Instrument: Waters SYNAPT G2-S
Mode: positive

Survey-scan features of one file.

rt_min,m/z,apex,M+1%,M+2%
0.43,236.9378,6.6e2,-,-
0.43,152.9217,3.0e2,-,-
0.43,187.1251,2.0e2,-,-
0.63,130.0864,5.4e3,-,-
0.71,156.0768,5.7e3,-,-
0.71,270.9144,4.6e3,-,-
0.71,189.1600,1.5e3,-,-
0.77,112.0514,4.3e3,-,-
0.77,102.0918,3.7e3,-,-
0.77,164.9301,3.0e3,-,-
0.77,233.0619,2.2e3,-,-
0.86,120.1022,5.2e3,-,-
0.86,145.0498,2.7e3,-,-
0.86,211.1059,1.6e3,-,-
0.86,184.0940,1.3e3,-,-
1.00,203.1503,7.9e3,-,-
1.00,250.0930,6.7e3,-,-
1.00,262.1274,4.8e3,-,-
1.00,100.0759,4.8e3,-,-
1.00,489.1128,4.8e3,-,-
1.00,399.1424,4.4e3,-,-
1.00,298.0956,3.0e3,-,-
1.00,164.9883,2.8e3,-,-
1.00,195.0019,2.5e3,-,-
1.00,144.0655,2.3e3,-,-
1.00,376.1161,2.3e3,-,-
1.00,116.0709,1.8e3,-,-
1.00,102.0550,1.2e3,-,-
1.00,129.1023,1.1e3,-,-
1.06,346.0405,6.5e3,-,-
1.06,479.1491,6.4e3,-,-
1.06,457.1673,4.2e3,-,-
1.06,362.0131,3.5e3,-,-
1.06,185.0975,2.3e3,-,-
1.06,219.0472,2.0e3,-,-
1.06,148.0604,1.8e3,-,-
1.06,270.0486,1.7e3,-,-
1.06,369.0050,1.6e3,-,-
1.06,384.9806,1.4e3,-,-
1.06,210.0870,9.3e2,-,-
1.06,122.0713,7.6e2,-,-
1.06,120.9665,7.2e2,-,-
1.12,217.0677,7.5e3,-,-
1.12,347.0245,4.9e3,-,-
1.12,402.1252,4.1e3,-,-
1.12,183.1128,3.6e3,-,-
1.12,186.0871,3.5e3,-,-
1.12,176.1278,3.2e3,-,-
1.12,230.1857,3.2e3,-,-
1.12,195.1123,2.8e3,-,-
1.12,402.0190,2.7e3,-,-
1.12,133.0319,2.6e3,-,-
1.12,308.0904,2.3e3,-,-
1.12,277.1020,2.3e3,-,-
1.12,642.0792,2.3e3,25,-
1.12,234.9973,2.2e3,-,-
1.12,330.0709,2.0e3,-,-
1.12,582.0553,1.7e3,-,-
1.12,717.1125,1.3e3,-,-
1.12,498.9573,1.1e3,-,-
1.12,304.1606,1.0e3,-,-
1.12,135.0034,8.4e2,-,-
1.12,193.9300,8.1e2,-,-
1.12,112.9563,7.5e2,-,-
1.20,216.1705,7.1e3,-,-
1.20,386.0458,6.2e3,-,-
1.20,126.0665,4.2e3,-,-
1.20,103.9558,3.9e3,-,-
1.20,169.0358,2.8e3,-,-
1.20,406.1187,2.5e3,-,-
1.20,408.0285,1.8e3,-,-
1.20,105.9544,1.8e3,-,-
1.20,560.0770,1.6e3,-,-
1.20,400.1307,1.4e3,-,-
1.20,299.0137,6.0e2,-,-
1.26,393.0931,7.9e3,-,-
1.26,557.1423,7.5e3,26,-
1.26,200.9657,6.0e3,-,-
1.26,360.1845,5.2e3,-,-
1.26,282.1189,3.6e3,-,-
1.26,150.0773,3.6e3,-,-
1.26,362.1303,3.4e3,-,-
1.26,364.0642,3.2e3,-,-
1.26,491.1714,3.0e3,25,-
1.26,228.0069,2.6e3,-,-
1.26,524.0555,2.1e3,-,-
1.26,191.9729,2.1e3,-,-
1.26,401.9874,2.0e3,-,-
1.26,573.1155,2.0e3,-,-
1.26,144.9822,1.6e3,-,-
1.26,334.1426,1.6e3,-,-
1.26,120.0194,1.6e3,-,-
1.26,620.0960,1.0e3,-,-
1.26,153.1023,6.6e2,-,-
1.34,175.0072,3.5e3,-,-
1.34,181.0098,2.9e3,-,-
1.34,118.0652,2.9e3,-,-
1.34,371.0365,2.6e3,-,-
1.34,149.0598,2.5e3,-,-
1.34,268.0849,2.5e3,-,-
1.34,188.0680,2.4e3,-,-
1.34,126.0913,1.8e3,-,-
1.34,584.0737,1.5e3,-,-
1.34,204.0328,1.4e3,-,-
1.34,272.9682,1.2e3,-,-
1.34,191.0026,1.1e3,-,-
1.34,289.0460,1.0e3,-,-
1.34,340.0706,1.0e3,-,-
1.34,288.9406,8.1e2,-,-
1.34,351.0722,6.8e2,-,-
1.40,210.0498,7.9e3,-,-
1.40,123.0440,5.6e3,-,-
1.40,165.0547,5.2e3,-,-
1.40,147.0443,5.1e3,15,-
1.40,428.0350,4.8e3,-,-
1.40,350.1195,3.2e3,25,-
1.40,406.1429,2.9e3,-,-
1.40,450.0165,2.3e3,-,-
1.40,182.0811,2.2e3,-,-
1.40,292.1162,2.0e3,-,-
1.40,366.0365,1.7e3,-,-
1.40,220.9976,1.5e3,-,-
1.40,226.0238,1.4e3,-,-
1.40,119.0726,1.4e3,-,-
1.40,121.0650,1.3e3,-,-
1.40,208.9758,1.2e3,-,-
1.40,302.0085,8.3e2,-,-
1.40,471.9999,7.8e2,-,-
1.48,428.1257,2.1e3,-,-
1.48,328.0570,2.0e3,-,-
1.48,294.1021,1.6e3,-,-
1.48,227.1025,1.6e3,-,-
1.48,366.0947,9.8e2,-,-
1.48,295.0908,9.6e2,-,-
1.48,355.1192,9.3e2,-,-
1.48,619.9718,6.3e2,-,-
1.54,102.0917,4.0e3,-,-
1.54,630.0679,4.0e3,-,-
1.54,468.0640,3.2e3,-,-
1.54,353.1112,3.1e3,-,-
1.54,273.1078,3.1e3,-,-
1.54,226.0445,3.0e3,-,-
1.54,668.0222,2.9e3,-,-
1.54,204.0435,2.5e3,-,-
1.54,212.0527,2.4e3,-,-
1.54,233.1130,2.4e3,-,-
1.54,372.0543,2.1e3,-,-
1.54,646.0366,2.1e3,-,-
1.54,744.0788,1.9e3,-,-
1.54,183.0740,1.7e3,-,-
1.54,586.0312,1.7e3,-,-
1.54,267.0952,1.6e3,-,-
1.54,123.0912,1.6e3,-,-
1.54,197.0920,1.5e3,-,-
1.54,626.9963,1.1e3,-,-
1.54,682.9773,1.1e3,-,-
1.54,490.0455,9.9e2,-,-
1.54,481.9562,5.7e2,-,-
1.60,113.0350,7.8e3,-,-
1.60,289.0402,6.4e3,-,-
1.60,542.0624,5.4e3,51,-
1.60,462.0546,4.5e3,-,-
1.60,556.1349,4.5e3,-,-
1.60,176.0658,3.8e3,-,-
1.60,611.0241,3.3e3,-,-
1.60,326.1224,3.2e3,-,-
1.60,135.0169,3.1e3,-,-
1.60,564.0467,3.0e3,-,-
1.60,277.0481,2.6e3,-,-
1.60,578.1175,2.5e3,-,-
1.60,674.0320,2.5e3,-,-
1.60,255.0941,2.0e3,-,-
1.60,442.9626,1.8e3,-,-
1.60,227.0467,1.7e3,-,-
1.60,369.2119,1.7e3,-,-
1.60,155.0317,1.6e3,-,-
1.60,225.9673,1.5e3,-,-
1.60,380.9977,1.4e3,-,-
1.60,660.9987,1.4e3,-,-
1.60,204.0866,1.2e3,-,-
1.60,272.1233,1.2e3,-,-
1.60,269.0740,1.0e3,-,-
1.60,216.0536,1.0e3,-,-
1.60,448.9703,9.5e2,-,-
1.60,589.0395,7.7e2,-,-
1.60,104.0706,7.3e2,-,-
1.68,329.0280,3.8e3,-,-
1.68,259.0375,3.0e3,-,-
1.68,342.0714,2.5e3,-,-
1.68,238.9750,2.3e3,-,-
1.68,124.0395,2.0e3,-,-
1.68,427.0941,1.7e3,-,-
1.68,298.9960,1.6e3,-,-
1.68,296.0843,8.8e2,-,-
1.68,809.0091,7.7e2,-,-
1.68,300.9946,7.6e2,-,-
1.74,695.0709,6.6e3,-,-
1.74,353.1330,6.5e3,21,-
1.74,639.1352,3.9e3,-,-
1.74,701.0821,3.7e3,-,-
